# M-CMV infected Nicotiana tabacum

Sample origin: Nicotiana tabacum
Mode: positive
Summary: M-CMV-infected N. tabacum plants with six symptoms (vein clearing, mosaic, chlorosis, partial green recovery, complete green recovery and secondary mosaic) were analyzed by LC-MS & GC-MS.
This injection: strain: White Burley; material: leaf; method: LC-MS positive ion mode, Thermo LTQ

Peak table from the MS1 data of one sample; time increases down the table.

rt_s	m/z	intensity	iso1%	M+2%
221	411.4	2.2e4	-	-
221	325.3	2.2e4	-	-
221	455.5	2.2e4	-	-
221	178.1	2.0e4	-	-
221	125.0	1.9e4	-	-
221	460.5	1.8e4	-	-
221	306.4	6.5e4	30	-
221	823.2	3.2e4	66	-
221	208.2	2.6e4	-	-
221	388.3	2.5e4	-	-
221	485.4	2.4e4	40	26
221	406.2	2.0e4	-	-
221	230.1	1.7e4	-	-
221	541.4	1.6e4	-	-
221	390.4	1.4e4	-	-
221	477.6	1.4e4	-	-
222	379.4	6.9e4	-	-
222	378.2	3.9e4	-	-
222	439.3	1.9e4	-	-
222	377.2	1.6e4	-	-
222	383.6	1.4e4	-	-
222	364.3	3.4e4	-	-
222	119.0	2.6e4	-	-
222	145.1	2.2e4	-	-
222	434.3	1.8e4	-	-
222	273.2	1.7e4	-	-
222	511.4	1.5e4	-	-
223	686.3	3.7e4	37	-
223	162.0	3.1e4	-	-
223	276.2	2.1e4	-	-
223	469.4	1.8e4	-	-
223	308.4	1.4e4	-	-
223	468.4	3.2e4	-	-
223	86.3	3.0e4	-	-
223	309.3	2.4e4	-	-
223	334.3	2.2e4	-	-
224	659.3	2.1e4	-	-
224	318.3	1.6e4	-	-
224	326.2	1.5e4	-	-
224	146.1	2.1e4	-	-
224	273.4	1.8e4	-	-
224	472.4	1.9e4	-	-
224	546.4	1.6e4	-	-
224	453.4	1.4e4	-	-
225	393.3	6.8e4	31	-
225	104.0	3.1e4	-	-
225	388.0	2.6e4	-	-
225	387.3	2.1e4	-	-
225	148.0	2.1e4	-	-
225	336.3	1.6e4	-	-
225	80.2	1.5e4	-	-
225	177.1	1.5e4	-	-
225	350.5	2.5e4	-	-
225	142.1	1.5e4	-	-
226	270.2	5.2e4	-	-
226	401.4	4.4e4	-	-
226	176.1	3.2e4	-	-
226	249.1	1.5e4	-	-
226	544.6	2.0e4	-	-
226	275.1	1.6e4	-	-
227	839.3	6.5e4	40	-
227	239.1	2.8e4	-	-
227	471.9	1.5e4	-	-
227	862.7	1.4e4	-	-
227	236.1	6.0e4	-	-
227	345.3	2.5e4	-	-
227	520.7	1.6e4	-	-
227	363.2	1.4e4	-	-
228	285.1	3.8e4	-	-
228	493.4	3.0e4	-	-
228	451.2	2.1e4	47	-
228	362.2	1.9e4	-	-
228	494.3	1.7e4	44	-
228	491.7	1.5e4	-	-
228	373.5	1.4e4	-	-
228	492.5	4.7e4	-	-
228	296.1	3.2e4	-	-
228	244.2	3.1e4	-	-
228	160.2	2.3e4	-	-
228	294.2	2.3e4	-	-
228	103.0	1.8e4	-	-
228	245.3	1.7e4	-	-
228	269.3	1.6e4	-	-
229	225.1	5.7e4	-	-
229	115.2	3.6e4	-	-
229	226.1	2.6e4	-	-
229	321.2	5.9e4	27	-
229	190.0	5.9e4	-	-
229	278.5	5.5e4	-	-
229	124.0	5.2e4	-	-
229	173.0	3.8e4	-	-
229	462.1	1.6e4	-	-
229	266.1	1.6e4	-	-
230	299.1	7.1e4	-	-
230	168.0	6.1e4	-	-
230	183.0	5.7e4	-	-
230	300.1	3.3e4	-	-
230	283.4	3.2e4	-	-
230	423.5	3.1e4	-	-
230	419.4	1.7e4	-	-
230	282.2	1.6e4	-	-
230	388.3	1.5e4	-	-
230	284.2	1.5e4	-	-
230	408.4	1.4e4	-	-
230	429.8	1.8e4	-	-
230	489.6	1.8e4	-	-
230	311.4	1.6e4	-	-
230	434.2	1.5e4	-	-
230	491.4	1.4e4	-	-
230	185.1	6.4e4	-	-
230	149.1	6.2e4	-	-
230	100.1	1.5e4	-	-
231	233.2	3.0e4	-	-
231	251.2	2.8e4	-	-
231	378.1	7.9e4	-	-
231	377.2	5.9e4	-	-
231	379.2	3.7e4	36	-
231	383.4	3.0e4	-	-
231	361.4	2.9e4	-	-
231	258.1	2.9e4	-	-
231	382.3	2.5e4	-	-
231	345.3	2.2e4	-	-
231	360.4	2.1e4	-	-
231	384.4	2.0e4	-	-
231	314.2	1.9e4	-	-
231	534.3	1.9e4	-	-
231	359.4	1.9e4	-	-
231	263.3	1.8e4	-	-
231	381.3	1.7e4	-	-
231	532.4	1.7e4	-	-
231	555.4	1.6e4	-	-
231	538.3	1.5e4	-	-
231	257.3	1.5e4	-	-
231	346.3	1.4e4	-	-
232	319.2	6.2e4	-	-
232	376.3	4.4e4	-	-
232	259.1	2.4e4	-	-
232	445.5	4.1e4	-	-
233	218.0	3.8e4	-	-
233	193.2	2.0e4	-	-
233	86.4	4.4e4	-	-
233	821.3	3.5e4	-	-
233	956.2	3.5e4	34	-
233	397.4	2.7e4	42	-
233	666.3	1.6e4	-	-
233	274.1	1.4e4	-	-
234	456.9	3.2e4	-	-
234	821.0	3.1e4	-	-
234	554.3	1.5e4	-	-
234	389.4	5.9e4	-	-
234	479.2	5.2e4	27	-
234	823.2	3.7e4	65	-
234	313.2	2.9e4	-	-
234	474.9	2.4e4	-	-
234	456.4	2.0e4	-	-
234	474.1	5.0e4	35	-
234	479.4	4.0e4	35	-
234	390.5	3.3e4	-	-
234	472.5	2.1e4	-	-
235	373.1	4.7e4	25	-
235	395.3	3.6e4	-	-
235	232.0	2.9e4	-	-
235	171.1	7.6e4	-	-
235	468.2	2.2e4	-	-
235	250.1	2.1e4	-	-
236	467.5	2.6e4	32	-
236	483.1	2.4e4	39	-
236	510.7	2.0e4	-	-
236	505.1	1.4e4	-	-
236	462.5	1.4e4	-	-
236	476.4	3.9e4	-	-
236	477.5	2.1e4	-	-
236	377.7	1.7e4	-	-
236	341.3	1.6e4	-	-
237	319.2	4.6e4	-	-
237	362.3	2.6e4	-	-
237	363.3	2.0e4	-	-
237	464.1	1.6e4	-	-
237	547.5	1.5e4	-	-
237	351.0	3.9e4	-	-
237	352.1	2.4e4	-	-
237	317.3	2.3e4	-	-
237	339.3	2.0e4	-	-
237	340.4	1.9e4	-	-
237	443.4	1.6e4	-	-
237	350.2	1.5e4	-	-
238	189.1	4.6e4	-	-
238	356.3	3.9e4	-	-
238	333.1	3.7e4	-	-
238	442.4	2.8e4	-	-
238	306.1	2.3e4	-	-
238	355.3	2.3e4	-	-
238	357.2	2.2e4	-	-
238	310.2	1.9e4	-	-
238	548.2	1.4e4	46	-
238	260.1	1.4e4	-	-
238	366.4	1.4e4	-	-
238	144.1	1.8e4	-	-
239	197.0	5.4e4	-	-
239	489.5	2.3e4	-	-
